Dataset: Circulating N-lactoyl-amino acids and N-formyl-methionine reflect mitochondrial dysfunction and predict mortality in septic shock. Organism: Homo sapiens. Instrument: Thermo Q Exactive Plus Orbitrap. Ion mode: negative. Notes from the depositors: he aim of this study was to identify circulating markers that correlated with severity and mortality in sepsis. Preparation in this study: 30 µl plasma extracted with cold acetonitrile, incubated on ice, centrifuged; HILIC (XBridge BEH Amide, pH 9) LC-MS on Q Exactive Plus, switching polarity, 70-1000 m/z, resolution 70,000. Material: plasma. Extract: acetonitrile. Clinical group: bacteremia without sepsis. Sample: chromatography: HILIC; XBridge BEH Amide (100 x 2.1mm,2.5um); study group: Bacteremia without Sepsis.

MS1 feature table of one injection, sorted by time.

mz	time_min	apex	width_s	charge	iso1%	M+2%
246.075	2.58	1.2e5	9	-	-	-
275.104	2.58	1.1e5	14	-	-	-
172.098	2.58	1.0e5	14	-	-	-
187.098	2.58	9.3e4	16	-	-	-
123.045	2.58	8.9e4	18	-	-	-
246.982	2.58	8.8e4	11	-	-	-
283.192	2.58	7.9e4	13	-	-	-
114.934	2.58	7.7e4	15	-	-	-
169.087	2.58	7.5e4	10	-	-	-
276.001	2.58	7.4e4	13	-	-	-
227.093	2.58	7.4e4	11	-	-	-
180.067	2.58	7.1e4	11	-	-	-
208.008	2.58	7.0e4	10	-	-	-
186.077	2.58	6.9e4	13	-	-	-
190.051	2.58	6.8e4	10	-	-	-
246.008	2.58	6.5e4	15	-	-	-
182.032	2.58	6.5e4	13	-	-	-
336.160	2.58	6.2e4	9	-	-	-
214.094	2.58	5.5e4	5	-	-	-
141.056	2.58	5.4e4	13	-	-	-
120.017	2.58	5.3e4	14	-	-	-
220.976	2.58	5.2e4	10	-	-	-
287.089	2.58	5.0e4	6	-	-	-
127.077	2.58	4.7e4	15	-	-	-
269.140	2.58	4.5e4	11	-	-	-
253.615	2.58	4.4e4	6	-	-	-
144.067	2.58	4.3e4	16	-	-	-
447.295	2.58	4.3e4	7	-	-	-
164.035	2.58	4.3e4	19	-	-	-
301.121	2.58	4.1e4	6	-	-	-
241.218	2.58	4.0e4	14	-	-	-
109.029	2.58	4.0e4	24	-	-	-
262.955	2.58	3.6e4	6	-	-	-
96.960	2.58	3.6e4	11	-	-	-
136.991	2.58	3.5e4	23	-	-	-
214.109	2.58	3.4e4	6	-	-	-
102.010	2.58	3.3e4	77	-	-	-
135.030	2.58	3.2e4	9	-	-	-
227.005	2.58	3.1e4	12	-	-	-
331.177	2.60	5.8e5	11	1	20	-
76.970	2.60	5.6e5	10	-	-	-
192.067	2.60	3.8e5	14	1	11	-
196.994	2.60	3.5e5	10	-	-	-
498.290	2.60	3.1e5	6	1	44	-
218.031	2.60	2.3e5	15	-	-	-
176.984	2.60	2.0e5	11	-	-	-
117.929	2.60	1.8e5	14	-	-	-
224.062	2.60	1.8e5	10	-	-	-
95.981	2.60	1.7e5	10	-	-	-
158.950	2.60	1.5e5	9	-	-	-
265.108	2.60	1.5e5	10	-	-	-
253.108	2.60	1.3e5	10	-	-	-
232.980	2.60	1.3e5	9	-	-	-
106.059	2.60	1.3e5	11	-	-	-
600.229	2.60	1.3e5	15	1	36	-
170.082	2.60	1.2e5	11	-	-	-
157.051	2.60	1.2e5	16	-	-	-
204.971	2.60	1.2e5	13	-	-	-
179.038	2.60	1.2e5	14	-	-	-
96.978	2.60	1.2e5	10	-	-	-
511.218	2.60	1.1e5	11	-	-	-
193.051	2.60	1.1e5	11	-	-	-
279.614	2.60	1.0e5	7	-	-	-
238.078	2.60	1.0e5	11	-	-	-
285.207	2.60	9.5e4	11	-	-	-
317.124	2.60	9.3e4	9	-	-	-
446.291	2.60	8.8e4	15	-	-	-
102.020	2.60	8.5e4	19	-	-	-
166.984	2.60	8.5e4	13	-	-	-
200.986	2.60	8.1e4	11	-	-	-
175.025	2.60	7.8e4	11	-	-	-
87.004	2.60	7.7e4	14	-	-	-
201.113	2.60	7.3e4	14	-	-	-
74.025	2.60	7.3e4	58	-	-	-
497.276	2.60	7.3e4	10	-	-	-
311.169	2.60	7.1e4	9	-	-	-
198.966	2.60	7.0e4	11	-	-	-
325.184	2.60	6.6e4	7	-	-	-
164.978	2.60	6.1e4	14	-	-	-
357.183	2.60	5.9e4	9	-	-	-
197.082	2.60	5.8e4	15	-	-	-
552.293	2.60	5.8e4	12	-	-	-
264.088	2.60	5.7e4	14	-	-	-
220.945	2.60	5.6e4	11	-	-	-
185.082	2.60	5.6e4	12	-	-	-
223.020	2.60	5.5e4	13	-	-	-
156.001	2.60	5.4e4	19	-	-	-
260.024	2.60	5.3e4	10	-	-	-
214.145	2.60	5.3e4	12	-	-	-
162.023	2.60	5.3e4	12	-	-	-
296.617	2.60	5.2e4	11	-	-	-
197.046	2.60	5.1e4	16	-	-	-
112.015	2.60	4.9e4	13	-	-	-
327.155	2.60	4.8e4	5	-	-	-
173.987	2.60	4.8e4	19	-	-	-
351.218	2.60	4.7e4	15	-	-	-
493.281	2.60	4.6e4	6	-	-	-
448.624	2.60	4.6e4	11	-	-	-
186.114	2.60	4.5e4	13	-	-	-
325.050	2.60	4.4e4	19	-	-	-
164.072	2.60	4.3e4	9	-	-	-
270.943	2.60	4.2e4	14	-	-	-
213.150	2.60	4.1e4	23	-	-	-
156.955	2.60	4.1e4	9	-	-	-
112.079	2.60	4.0e4	7	-	-	-
227.129	2.60	3.9e4	11	-	-	-
253.135	2.60	3.7e4	34	-	-	-
196.062	2.60	3.5e4	11	-	-	-
189.113	2.62	3.3e5	10	-	-	-
143.035	2.62	2.3e5	11	-	-	-
530.310	2.62	2.2e5	12	1	37	-
127.999	2.62	1.9e5	15	-	-	-
470.289	2.62	1.7e5	15	1	30	-
245.093	2.62	1.6e5	11	-	-	-
115.945	2.62	1.4e5	10	-	-	-
265.144	2.62	1.3e5	11	-	-	-
323.019	2.62	1.2e5	12	-	-	-
187.061	2.62	1.1e5	18	-	-	-
128.010	2.62	6.2e4	11	-	-	-
114.056	2.62	6.0e4	15	-	-	-
263.078	2.62	5.7e4	15	-	-	-
297.171	2.62	4.5e4	28	-	-	-
179.071	2.62	4.3e4	10	-	-	-
100.989	2.62	4.2e4	29	-	-	-
220.046	2.62	4.1e4	7	-	-	-
176.035	2.62	4.0e4	29	-	-	-
201.077	2.62	3.9e4	18	-	-	-
445.227	2.62	3.7e4	11	-	-	-
101.007	2.62	3.4e4	11	-	-	-
115.015	2.62	3.4e4	7	-	-	-
367.104	2.64	6.1e5	12	1	20	-
180.034	2.64	3.7e5	11	-	-	-
118.041	2.64	2.8e5	16	-	-	-
112.004	2.64	2.7e5	10	-	-	-
84.009	2.64	2.1e5	58	-	-	-
182.046	2.64	1.8e5	30	-	-	-
173.082	2.64	1.5e5	14	-	-	-
166.051	2.64	1.3e5	13	-	-	-
216.034	2.64	1.3e5	10	-	-	-
154.051	2.64	1.2e5	14	-	-	-
117.051	2.64	1.1e5	6	-	-	-
161.056	2.64	9.0e4	12	-	-	-
89.043	2.64	7.1e4	12	-	-	-
185.046	2.64	7.0e4	14	-	-	-
155.055	2.64	6.5e4	10	-	-	-
536.266	2.64	6.1e4	18	-	-	-
116.063	2.64	5.9e4	11	-	-	-
189.041	2.64	5.6e4	14	-	-	-
261.088	2.64	5.6e4	9	-	-	-
158.046	2.64	5.5e4	14	-	-	-
154.062	2.64	5.5e4	17	-	-	-
281.052	2.64	5.5e4	6	-	-	-
237.062	2.64	5.3e4	16	-	-	-
126.020	2.64	4.9e4	19	-	-	-
507.224	2.64	3.4e4	14	-	-	-
99.926	2.64	3.3e4	16	-	-	-
439.161	2.64	3.1e4	13	-	-	-
131.035	2.66	4.5e5	16	-	-	-
117.051	2.66	1.9e5	6	-	-	-
149.046	2.66	1.6e5	16	-	-	-
190.994	2.66	1.4e5	29	-	-	-
137.036	2.66	1.3e5	10	-	-	-
171.066	2.66	1.2e5	16	-	-	-
136.052	2.66	1.1e5	21	-	-	-
225.077	2.66	1.0e5	14	-	-	-
161.082	2.66	8.5e4	16	-	-	-
194.068	2.66	7.6e4	9	-	-	-
99.046	2.66	5.7e4	36	-	-	-
194.004	2.66	5.2e4	28	-	-	-
183.061	2.66	4.8e4	15	-	-	-
164.002	2.66	4.7e4	26	-	-	-
144.997	2.66	4.5e4	14	-	-	-
271.077	2.66	3.8e4	9	-	-	-
210.044	2.68	6.1e5	12	1	9	-
197.032	2.68	2.8e5	14	-	-	-
221.067	2.68	1.2e5	16	-	-	-
265.057	2.68	8.7e4	12	-	-	-
105.019	2.68	8.5e4	11	-	-	-
203.997	2.68	6.2e4	15	-	-	-
148.983	2.68	5.8e4	28	-	-	-
194.046	2.70	3.8e5	14	1	9	-
169.012	2.70	3.6e5	26	-	-	-
87.036	2.70	2.8e5	20	-	-	-
219.037	2.70	2.6e5	11	-	-	-
119.060	2.70	2.1e5	24	-	-	-
117.098	2.70	1.6e5	21	-	-	-
172.022	2.70	1.2e5	25	-	-	-
221.035	2.70	8.3e4	10	-	-	-
130.011	2.70	7.0e4	25	-	-	-
250.109	2.70	3.8e4	10	-	-	-
96.970	2.72	1.8e5	11	-	-	-
218.989	2.72	1.2e5	20	-	-	-
166.027	2.72	1.1e5	16	-	-	-
122.038	2.72	9.8e4	15	-	-	-
558.305	2.72	8.0e4	20	1	33	-
98.967	2.72	6.7e4	9	-	-	-
307.005	2.72	5.2e4	15	-	-	-
226.997	2.72	4.2e4	10	-	-	-
117.070	2.72	4.1e4	15	-	-	-
173.009	2.72	3.6e4	16	-	-	-
